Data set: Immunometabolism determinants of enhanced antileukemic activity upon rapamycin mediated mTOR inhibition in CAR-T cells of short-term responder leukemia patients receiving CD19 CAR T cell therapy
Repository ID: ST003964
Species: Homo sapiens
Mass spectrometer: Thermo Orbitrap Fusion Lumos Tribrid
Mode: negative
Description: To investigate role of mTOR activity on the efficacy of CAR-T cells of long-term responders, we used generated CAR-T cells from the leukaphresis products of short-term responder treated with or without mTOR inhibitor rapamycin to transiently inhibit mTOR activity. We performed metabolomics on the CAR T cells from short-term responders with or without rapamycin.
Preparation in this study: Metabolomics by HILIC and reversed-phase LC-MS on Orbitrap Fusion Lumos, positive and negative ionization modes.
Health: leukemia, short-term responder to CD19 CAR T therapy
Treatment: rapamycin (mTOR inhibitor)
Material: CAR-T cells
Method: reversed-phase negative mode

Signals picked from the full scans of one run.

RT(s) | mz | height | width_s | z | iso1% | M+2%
3 | 626.725 | 4.0e5 | 2 | - | - | -
3 | 627.723 | 3.9e5 | 2 | - | - | -
3 | 846.580 | 3.2e5 | 3 | 1 | 27 | 42
3 | 776.651 | 3.2e5 | 2 | - | - | -
3 | 632.718 | 2.5e5 | 3 | 1 | 21 | 37
3 | 775.652 | 1.6e5 | 2 | - | - | -
3 | 778.648 | 1.4e5 | 2 | - | - | -
3 | 218.868 | 1.3e5 | 4 | - | - | -
3 | 625.642 | 1.3e5 | 2 | - | - | -
3 | 319.878 | 1.3e5 | 6 | - | - | -
3 | 639.658 | 1.3e5 | 4 | - | - | -
3 | 766.641 | 1.1e5 | 5 | 1 | 70 | -
3 | 396.789 | 1.0e5 | 3 | - | - | -
3 | 150.916 | 1.0e5 | 4 | - | - | -
3 | 739.583 | 9.1e4 | 2 | - | - | -
3 | 914.567 | 9.0e4 | 2 | - | - | -
3 | 521.722 | 8.3e4 | 4 | - | - | -
3 | 612.748 | 8.3e4 | 7 | - | - | -
4 | 306.869 | 6.3e5 | 5 | - | - | -
4 | 558.716 | 5.3e5 | 6 | 1 | 21 | 23
4 | 698.654 | 4.7e5 | 4 | - | - | -
4 | 145.942 | 4.5e5 | 15 | - | - | -
4 | 586.691 | 4.3e5 | 5 | 1 | 23 | 35
4 | 772.579 | 4.2e5 | 4 | 1 | 29 | 24
4 | 342.824 | 4.1e5 | 6 | - | - | -
4 | 768.637 | 4.0e5 | 5 | 1 | 21 | 34
4 | 292.869 | 4.0e5 | 6 | - | - | -
4 | 699.653 | 3.8e5 | 4 | - | - | -
4 | 188.913 | 3.2e5 | 7 | - | - | -
4 | 671.649 | 2.8e5 | 11 | - | - | -
4 | 147.939 | 2.8e5 | 10 | - | - | -
4 | 670.658 | 2.7e5 | 4 | - | - | -
4 | 187.942 | 2.7e5 | 20 | - | - | -
4 | 280.869 | 2.7e5 | 5 | - | - | -
4 | 474.781 | 2.7e5 | 7 | 1 | 49 | -
4 | 103.920 | 2.7e5 | 12 | - | - | -
4 | 732.622 | 2.6e5 | 4 | 1 | 32 | 51
4 | 704.647 | 2.6e5 | 5 | 1 | 25 | 30
4 | 466.817 | 2.3e5 | 9 | - | - | -
4 | 194.905 | 2.3e5 | 3 | - | - | -
4 | 484.771 | 2.2e5 | 5 | - | - | -
4 | 105.936 | 2.2e5 | 10 | - | - | -
4 | 620.712 | 2.1e5 | 6 | - | - | -
4 | 567.727 | 2.0e5 | 6 | - | - | -
4 | 667.653 | 1.9e5 | 4 | 1 | 40 | 57
4 | 148.919 | 1.9e5 | 52 | - | - | -
4 | 232.903 | 1.9e5 | 8 | - | - | -
4 | 100.953 | 1.7e5 | 10 | - | - | -
4 | 338.840 | 1.7e5 | 7 | - | - | -
4 | 264.874 | 1.7e5 | 6 | - | - | -
4 | 442.750 | 1.7e5 | 5 | - | - | -
4 | 406.811 | 1.7e5 | 5 | 1 | 29 | -
4 | 550.728 | 1.7e5 | 4 | - | - | -
4 | 479.797 | 1.7e5 | 6 | - | - | -
4 | 770.584 | 1.6e5 | 4 | 1 | 73 | -
4 | 439.808 | 1.6e5 | 5 | - | - | -
4 | 384.846 | 1.6e5 | 7 | - | - | -
4 | 817.578 | 1.5e5 | 8 | - | - | -
4 | 385.845 | 1.4e5 | 6 | - | - | -
4 | 621.711 | 1.4e5 | 7 | - | - | -
4 | 307.866 | 1.4e5 | 7 | - | - | -
4 | 626.648 | 1.4e5 | 2 | - | - | -
4 | 478.799 | 1.4e5 | 4 | - | - | -
4 | 342.853 | 1.3e5 | 14 | - | - | -
4 | 978.476 | 1.3e5 | 3 | - | - | -
4 | 152.905 | 1.3e5 | 9 | - | - | -
4 | 485.769 | 1.3e5 | 5 | - | - | -
4 | 296.819 | 1.3e5 | 7 | - | - | -
4 | 456.793 | 1.2e5 | 5 | - | - | -
4 | 332.869 | 1.2e5 | 5 | - | - | -
4 | 584.695 | 1.2e5 | 5 | 1 | 45 | -
4 | 844.584 | 1.1e5 | 3 | 1 | 74 | -
4 | 333.867 | 1.1e5 | 8 | - | - | -
4 | 212.916 | 1.1e5 | 4 | - | - | -
4 | 708.656 | 1.1e5 | 6 | - | - | -
4 | 539.733 | 1.0e5 | 5 | - | - | -
4 | 260.863 | 9.9e4 | 5 | - | - | -
4 | 333.859 | 9.9e4 | 6 | - | - | -
4 | 419.802 | 9.8e4 | 4 | - | - | -
4 | 611.663 | 9.6e4 | 4 | - | - | -
4 | 502.761 | 9.5e4 | 4 | - | - | -
4 | 832.547 | 9.3e4 | 4 | - | - | -
4 | 697.656 | 9.2e4 | 5 | - | - | -
4 | 337.823 | 9.2e4 | 4 | - | - | -
4 | 412.785 | 9.2e4 | 6 | - | - | -
4 | 880.541 | 8.8e4 | 3 | - | - | -
4 | 312.860 | 8.8e4 | 8 | - | - | -
4 | 160.918 | 8.6e4 | 8 | - | - | -
4 | 618.691 | 8.5e4 | 6 | - | - | -
4 | 101.952 | 8.4e4 | 12 | - | - | -
4 | 201.932 | 8.4e4 | 12 | - | - | -
4 | 850.577 | 8.4e4 | 4 | - | - | -
4 | 490.761 | 8.3e4 | 7 | - | - | -
4 | 143.939 | 8.2e4 | 10 | - | - | -
4 | 676.652 | 8.2e4 | 4 | - | - | -
4 | 840.566 | 7.8e4 | 7 | - | - | -
4 | 414.802 | 7.7e4 | 8 | - | - | -
4 | 312.841 | 7.6e4 | 9 | - | - | -
5 | 196.894 | 6.0e5 | 9 | - | - | -
5 | 918.510 | 2.1e5 | 4 | 1 | 40 | 52
5 | 187.929 | 1.7e5 | 10 | - | - | -
5 | 237.898 | 1.6e5 | 7 | - | - | -
5 | 551.726 | 1.4e5 | 6 | - | - | -
5 | 562.726 | 1.4e5 | 7 | 1 | 29 | 45
5 | 560.685 | 1.1e5 | 6 | - | - | -
5 | 916.514 | 8.7e4 | 4 | 1 | 69 | -
5 | 242.900 | 8.5e4 | 8 | - | - | -
5 | 404.846 | 6.7e5 | 11 | 1 | 13 | 19
5 | 349.867 | 3.4e5 | 11 | 1 | 17 | -
5 | 416.797 | 2.8e5 | 10 | 1 | 21 | -
5 | 544.691 | 2.1e5 | 8 | - | - | -
5 | 353.849 | 1.2e5 | 8 | - | - | -
5 | 654.679 | 1.1e5 | 6 | - | - | -
5 | 402.851 | 8.2e4 | 10 | - | - | -
6 | 398.760 | 1.1e5 | 8 | - | - | -
6 | 341.856 | 8.4e4 | 11 | - | - | -
7 | 472.761 | 4.1e5 | 8 | 1 | 18 | 41
7 | 106.944 | 1.9e5 | 26 | - | - | -
7 | 190.939 | 1.2e5 | 11 | - | - | -
7 | 294.869 | 9.7e4 | 11 | - | - | -
7 | 546.689 | 8.5e4 | 8 | - | - | -
7 | 146.944 | 7.6e4 | 12 | - | - | -
7 | 258.916 | 5.7e5 | 20 | - | - | -
7 | 320.887 | 2.1e5 | 20 | - | - | -
8 | 298.835 | 1.7e5 | 11 | - | - | -
8 | 362.784 | 1.6e5 | 10 | - | - | -
8 | 436.784 | 1.2e5 | 11 | - | - | -
8 | 304.909 | 1.0e5 | 17 | - | - | -
9 | 146.924 | 4.3e5 | 52 | - | - | -
9 | 344.867 | 3.6e5 | 17 | 1 | 14 | -
9 | 324.835 | 1.8e5 | 12 | - | - | -
9 | 472.834 | 1.7e5 | 15 | - | - | -
9 | 656.715 | 1.6e5 | 17 | 1 | 31 | -
9 | 654.645 | 1.4e5 | 8 | 1 | 26 | 32
9 | 182.897 | 3.4e5 | 17 | - | - | -
9 | 667.705 | 2.1e5 | 12 | 1 | 24 | 36
9 | 138.907 | 2.0e5 | 16 | - | - | -
9 | 597.722 | 1.6e5 | 14 | - | - | -
9 | 582.715 | 1.3e5 | 10 | 1 | 44 | -
9 | 325.833 | 1.3e5 | 13 | - | - | -
10 | 136.910 | 5.1e5 | 19 | - | - | -
10 | 192.929 | 4.6e5 | 55 | - | - | -
10 | 194.924 | 2.2e5 | 51 | - | - | -
10 | 494.790 | 2.1e5 | 15 | 1 | 23 | -
10 | 207.919 | 1.5e5 | 17 | - | - | -
10 | 326.903 | 8.8e4 | 31 | - | - | -
10 | 566.721 | 7.8e4 | 17 | - | - | -
10 | 464.799 | 7.4e4 | 16 | - | - | -
10 | 466.795 | 2.7e5 | 17 | - | - | -
10 | 420.790 | 1.5e5 | 20 | - | - | -
10 | 598.721 | 1.2e5 | 12 | - | - | -
10 | 603.715 | 1.1e5 | 13 | - | - | -
10 | 716.645 | 8.7e4 | 14 | - | - | -
11 | 291.854 | 7.5e4 | 23 | - | - | -
12 | 457.763 | 9.2e4 | 19 | - | - | -
12 | 521.774 | 4.6e5 | 16 | - | - | -
12 | 451.791 | 2.3e5 | 16 | - | - | -
12 | 454.790 | 1.8e5 | 15 | - | - | -
12 | 570.714 | 1.1e5 | 21 | - | - | -
13 | 263.866 | 1.4e5 | 25 | - | - | -
13 | 452.790 | 1.3e5 | 17 | - | - | -
13 | 305.861 | 4.2e5 | 25 | - | - | -
13 | 385.833 | 1.9e5 | 25 | - | - | -
13 | 519.778 | 8.8e4 | 16 | - | - | -
14 | 134.865 | 6.9e5 | 14 | - | - | -
14 | 132.868 | 6.6e5 | 15 | - | - | -
14 | 455.787 | 3.0e5 | 25 | - | - | -
14 | 136.863 | 2.2e5 | 14 | - | - | -
14 | 170.871 | 1.7e5 | 15 | - | - | -
14 | 443.758 | 1.3e5 | 14 | - | - | -
14 | 172.868 | 1.2e5 | 13 | - | - | -
14 | 126.881 | 1.1e5 | 15 | - | - | -
14 | 457.783 | 1.0e5 | 30 | - | - | -
14 | 611.718 | 8.1e4 | 21 | - | - | -
14 | 128.878 | 8.0e4 | 14 | - | - | -
15 | 523.774 | 1.3e5 | 24 | 1 | 22 | -
15 | 644.715 | 1.2e5 | 18 | 1 | 25 | -
15 | 357.838 | 8.5e4 | 24 | - | - | -
15 | 461.794 | 8.5e4 | 29 | - | - | -
16 | 290.854 | 4.8e5 | 29 | - | - | -
17 | 375.843 | 4.1e5 | 29 | - | - | -
17 | 297.827 | 2.2e5 | 28 | - | - | -
18 | 496.789 | 1.8e5 | 27 | - | - | -
18 | 358.841 | 9.9e4 | 29 | - | - | -
19 | 511.792 | 1.2e5 | 20 | - | - | -
19 | 121.044 | 1.0e5 | 52 | - | - | -
19 | 144.992 | 8.9e4 | 55 | - | - | -
20 | 246.864 | 1.4e5 | 29 | - | - | -
20 | 299.825 | 7.8e4 | 38 | - | - | -
20 | 469.781 | 4.5e5 | 44 | 1 | 16 | -
20 | 615.712 | 1.3e5 | 28 | - | - | -
20 | 160.893 | 8.9e4 | 52 | - | - | -
20 | 443.831 | 7.9e4 | 34 | - | - | -
21 | 407.782 | 3.2e5 | 30 | - | - | -
21 | 294.831 | 1.3e5 | 31 | - | - | -
21 | 190.889 | 1.1e5 | 52 | - | - | -
21 | 434.143 | 1.0e5 | 25 | - | - | -
21 | 465.787 | 8.5e4 | 21 | - | - | -
21 | 156.895 | 7.8e4 | 54 | - | - | -
21 | 499.786 | 1.3e5 | 30 | - | - | -
21 | 441.786 | 8.0e4 | 42 | - | - | -
23 | 348.860 | 1.4e5 | 39 | - | - | -
24 | 566.771 | 1.2e5 | 36 | - | - | -
24 | 159.894 | 9.2e4 | 52 | - | - | -
25 | 162.894 | 1.2e5 | 55 | - | - | -
25 | 143.936 | 1.4e5 | 46 | - | - | -
25 | 223.902 | 1.0e5 | 39 | - | - | -
25 | 492.771 | 8.0e4 | 29 | - | - | -
25 | 395.781 | 7.4e4 | 45 | - | - | -
26 | 199.899 | 1.4e5 | 36 | - | - | -
26 | 137.899 | 1.2e5 | 40 | - | - | -
26 | 257.857 | 1.0e5 | 39 | - | - | -
26 | 424.114 | 9.2e4 | 24 | 1 | 27 | 39
27 | 197.902 | 3.7e5 | 36 | - | - | -
27 | 467.786 | 9.0e4 | 36 | - | - | -
27 | 475.769 | 8.6e4 | 27 | - | - | -
27 | 135.902 | 4.1e5 | 39 | - | - | -
27 | 209.927 | 2.7e5 | 45 | - | - | -
27 | 306.859 | 1.7e5 | 42 | - | - | -
27 | 241.892 | 1.5e5 | 46 | - | - | -
27 | 252.916 | 9.9e4 | 34 | - | - | -
28 | 215.868 | 6.3e5 | 34 | - | - | -
28 | 217.866 | 3.9e5 | 33 | 1 | 7 | -
28 | 274.859 | 1.4e5 | 41 | - | - | -
28 | 308.857 | 1.1e5 | 24 | - | - | -
28 | 208.934 | 9.6e4 | 32 | - | - | -
28 | 316.779 | 8.7e4 | 27 | 1 | 28 | -
29 | 309.857 | 5.1e5 | 41 | - | - | -
29 | 500.784 | 3.1e5 | 38 | 1 | 16 | -
29 | 118.927 | 2.6e5 | 17 | - | - | -
29 | 205.936 | 2.1e5 | 44 | - | - | -
29 | 127.870 | 1.0e5 | 32 | - | - | -
30 | 235.915 | 9.1e4 | 41 | - | - | -
30 | 118.927 | 2.7e5 | 5 | - | - | -
30 | 216.854 | 2.6e5 | 37 | - | - | -
30 | 118.933 | 9.5e4 | 41 | - | - | -
32 | 237.930 | 1.8e5 | 45 | - | - | -
33 | 163.941 | 1.4e5 | 43 | - | - | -
34 | 179.936 | 1.6e5 | 46 | - | - | -
34 | 236.929 | 5.3e5 | 43 | - | - | -
34 | 353.856 | 1.9e5 | 39 | - | - | -
34 | 660.710 | 1.3e5 | 36 | - | - | -
34 | 174.864 | 1.0e5 | 43 | - | - | -
34 | 275.880 | 9.3e4 | 44 | - | - | -
36 | 101.941 | 3.4e5 | 40 | - | - | -
37 | 285.908 | 4.5e5 | 44 | - | - | -
37 | 350.858 | 2.8e5 | 41 | - | - | -
37 | 218.854 | 1.1e5 | 43 | - | - | -
37 | 537.768 | 9.5e4 | 34 | - | - | -
37 | 118.927 | 2.7e5 | 4 | - | - | -
37 | 381.787 | 7.6e4 | 33 | - | - | -
39 | 130.937 | 1.0e5 | 33 | - | - | -
40 | 235.912 | 9.0e4 | 43 | - | - | -
40 | 502.780 | 1.0e5 | 39 | 1 | 29 | -
40 | 102.934 | 9.5e4 | 2 | - | - | -
40 | 172.937 | 9.4e4 | 53 | - | - | -
40 | 251.822 | 9.1e4 | 32 | - | - | -
41 | 378.778 | 3.5e5 | 32 | - | - | -
41 | 377.844 | 1.2e5 | 35 | - | - | -
42 | 119.908 | 1.8e5 | 27 | - | - | -
42 | 125.873 | 1.5e5 | 34 | - | - | -
42 | 174.926 | 1.2e5 | 33 | - | - | -
42 | 147.947 | 8.5e4 | 31 | - | - | -
43 | 114.934 | 4.6e5 | 45 | - | - | -
43 | 157.863 | 9.6e4 | 36 | - | - | -
44 | 259.856 | 1.4e5 | 37 | - | - | -
46 | 356.831 | 3.0e5 | 33 | 1 | 8 | -
46 | 311.852 | 1.9e5 | 42 | - | - | -
46 | 424.818 | 1.3e5 | 29 | - | - | -
46 | 488.828 | 1.2e5 | 27 | - | - | -
46 | 224.861 | 1.0e5 | 38 | - | - | -
46 | 420.841 | 5.3e5 | 34 | - | - | -
46 | 118.927 | 2.8e5 | 20 | - | - | -
46 | 315.864 | 2.2e5 | 35 | - | - | -
46 | 262.851 | 1.8e5 | 37 | - | - | -
46 | 170.942 | 1.6e5 | 52 | - | - | -
46 | 311.834 | 1.5e5 | 33 | - | - | -
46 | 229.874 | 1.4e5 | 45 | - | - | -
46 | 278.853 | 1.2e5 | 38 | - | - | -
46 | 197.940 | 1.2e5 | 54 | - | - | -
46 | 102.934 | 9.5e4 | 7 | - | - | -
46 | 114.952 | 8.5e4 | 50 | - | - | -
46 | 287.776 | 8.0e4 | 30 | 1 | 30 | -
46 | 165.895 | 7.8e4 | 27 | - | - | -
47 | 257.914 | 2.5e5 | 44 | - | - | -
47 | 205.840 | 2.2e5 | 26 | - | - | -
47 | 163.897 | 2.1e5 | 27 | - | - | -
47 | 207.837 | 2.0e5 | 26 | - | - | -
47 | 324.859 | 1.1e5 | 38 | - | - | -
49 | 446.766 | 1.4e5 | 32 | - | - | -
49 | 102.934 | 9.0e4 | 3 | - | - | -
50 | 196.941 | 1.2e5 | 53 | - | - | -
51 | 208.934 | 7.9e4 | 6 | - | - | -
51 | 199.936 | 7.8e4 | 53 | - | - | -
52 | 134.895 | 2.7e5 | 29 | - | - | -
52 | 101.934 | 8.7e4 | 30 | - | - | -
52 | 102.934 | 8.2e4 | 6 | - | - | -
53 | 100.934 | 6.8e5 | 32 | - | - | -
53 | 132.923 | 4.4e5 | 31 | - | - | -
53 | 136.892 | 8.8e4 | 26 | - | - | -
53 | 304.909 | 6.0e5 | 5 | 1 | 18 | 64
53 | 421.838 | 1.7e5 | 6 | 1 | 21 | 98
53 | 353.883 | 1.6e5 | 6 | - | - | -
53 | 246.960 | 1.3e5 | 5 | - | - | -
53 | 290.948 | 9.0e4 | 5 | - | - | -
54 | 466.834 | 5.4e5 | 6 | 1 | 25 | 15
54 | 148.950 | 2.9e5 | 6 | 1 | 13 | 49
54 | 347.836 | 1.8e5 | 6 | 1 | 23 | 17
54 | 308.905 | 1.7e5 | 6 | 1 | 17 | 23
54 | 262.930 | 1.4e5 | 5 | - | - | -
54 | 273.911 | 1.4e5 | 5 | - | - | -
54 | 184.903 | 1.3e5 | 6 | - | - | -
54 | 265.877 | 1.3e5 | 6 | - | - | -
54 | 349.906 | 1.1e5 | 5 | - | - | -
54 | 580.814 | 9.7e4 | 5 | 1 | 41 | 33
54 | 321.912 | 9.6e4 | 6 | - | - | -
54 | 264.927 | 9.4e4 | 5 | - | - | -
54 | 344.890 | 8.9e4 | 4 | - | - | -
54 | 298.884 | 8.9e4 | 4 | - | - | -
54 | 429.844 | 8.0e4 | 6 | - | - | -
54 | 156.963 | 7.8e4 | 6 | - | - | -
54 | 294.880 | 7.5e4 | 6 | - | - | -
55 | 389.886 | 6.2e5 | 5 | 1 | 32 | 27
55 | 288.936 | 6.0e5 | 5 | 1 | 15 | -
55 | 386.939 | 3.8e5 | 5 | - | - | -
55 | 312.917 | 1.8e5 | 5 | 1 | 22 | 18
55 | 387.940 | 1.7e5 | 5 | - | - | -
55 | 402.917 | 1.7e5 | 4 | 1 | 31 | 30
55 | 388.937 | 1.7e5 | 5 | 1 | 25 | -
55 | 375.831 | 1.7e5 | 6 | 1 | 28 | 19
55 | 503.867 | 1.6e5 | 4 | 1 | 40 | 40
55 | 405.864 | 1.5e5 | 5 | 1 | 22 | -
55 | 246.886 | 1.3e5 | 6 | - | - | -
55 | 418.890 | 1.2e5 | 5 | 1 | 43 | 103
55 | 322.941 | 1.1e5 | 5 | 1 | 29 | -
55 | 102.989 | 1.0e5 | 6 | - | - | -
55 | 457.874 | 2.0e5 | 6 | 1 | 36 | -
55 | 146.961 | 1.3e5 | 7 | - | - | -
55 | 482.811 | 9.6e4 | 14 | - | - | -
56 | 343.893 | 5.0e5 | 7 | - | - | -
56 | 206.973 | 3.3e5 | 12 | - | - | -
56 | 178.978 | 2.5e5 | 11 | - | - | -
56 | 340.946 | 1.6e5 | 5 | - | - | -
56 | 534.821 | 1.3e5 | 6 | - | - | -
56 | 356.924 | 9.4e4 | 5 | - | - | -
56 | 345.891 | 8.1e4 | 6 | - | - | -
57 | 408.934 | 3.0e5 | 2 | - | - | -
57 | 329.838 | 2.7e5 | 3 | - | - | -
57 | 298.896 | 1.4e5 | 5 | - | - | -
57 | 602.809 | 1.3e5 | 2 | - | - | -
57 | 485.881 | 1.2e5 | 3 | 1 | 37 | -
57 | 252.891 | 8.7e4 | 5 | - | - | -
57 | 488.828 | 4.5e5 | 3 | - | - | -
57 | 303.913 | 4.0e5 | 5 | - | - | -
57 | 411.881 | 3.2e5 | 3 | - | - | -
57 | 556.816 | 3.2e5 | 3 | - | - | -
57 | 242.943 | 2.9e5 | 4 | - | - | -
57 | 258.916 | 2.4e5 | 3 | - | - | -
57 | 310.931 | 2.3e5 | 3 | - | - | -
57 | 479.868 | 2.0e5 | 2 | - | - | -
57 | 260.916 | 1.2e5 | 3 | - | - | -
57 | 256.846 | 9.7e4 | 3 | - | - | -
57 | 299.919 | 8.8e4 | 3 | - | - | -
58 | 498.916 | 6.6e5 | 3 | - | - | -
58 | 634.891 | 5.7e5 | 3 | - | - | -
58 | 396.891 | 5.3e5 | 4 | - | - | -
58 | 184.916 | 5.0e5 | 4 | - | - | -
58 | 326.904 | 3.7e5 | 4 | - | - | -
58 | 702.878 | 3.7e5 | 3 | - | - | -
58 | 433.876 | 3.5e5 | 4 | - | - | -
58 | 274.885 | 3.4e5 | 5 | - | - | -
58 | 378.918 | 3.4e5 | 3 | - | - | -
58 | 514.892 | 3.4e5 | 4 | - | - | -
58 | 582.880 | 3.2e5 | 3 | - | - | -
58 | 446.904 | 3.1e5 | 4 | - | - | -
58 | 328.904 | 2.9e5 | 3 | - | - | -
58 | 464.879 | 2.9e5 | 3 | - | - | -
58 | 320.891 | 2.5e5 | 3 | - | - | -
58 | 650.867 | 2.5e5 | 3 | - | - | -
58 | 334.911 | 2.2e5 | 3 | - | - | -
58 | 398.887 | 2.0e5 | 3 | - | - | -
58 | 297.901 | 1.6e5 | 3 | - | - | -
58 | 252.903 | 1.4e5 | 3 | - | - | -
58 | 369.906 | 1.1e5 | 3 | - | - | -
59 | 643.851 | 6.8e5 | 5 | 1 | 16 | -
59 | 342.873 | 6.6e5 | 5 | - | - | -
59 | 410.861 | 6.4e5 | 5 | - | - | -
59 | 711.837 | 5.9e5 | 4 | - | - | -
59 | 478.848 | 5.8e5 | 4 | - | - | -
59 | 501.863 | 4.7e5 | 5 | - | - | -
59 | 546.836 | 4.7e5 | 4 | - | - | -
59 | 510.882 | 3.6e5 | 5 | - | - | -
59 | 306.919 | 3.4e5 | 5 | - | - | -
59 | 598.854 | 3.3e5 | 4 | - | - | -
59 | 462.879 | 3.2e5 | 5 | - | - | -
59 | 569.850 | 3.2e5 | 4 | - | - | -
59 | 750.799 | 2.8e5 | 4 | - | - | -
59 | 666.841 | 2.8e5 | 5 | - | - | -
59 | 718.855 | 2.7e5 | 3 | 1 | 67 | -
59 | 374.907 | 2.7e5 | 4 | - | - | -
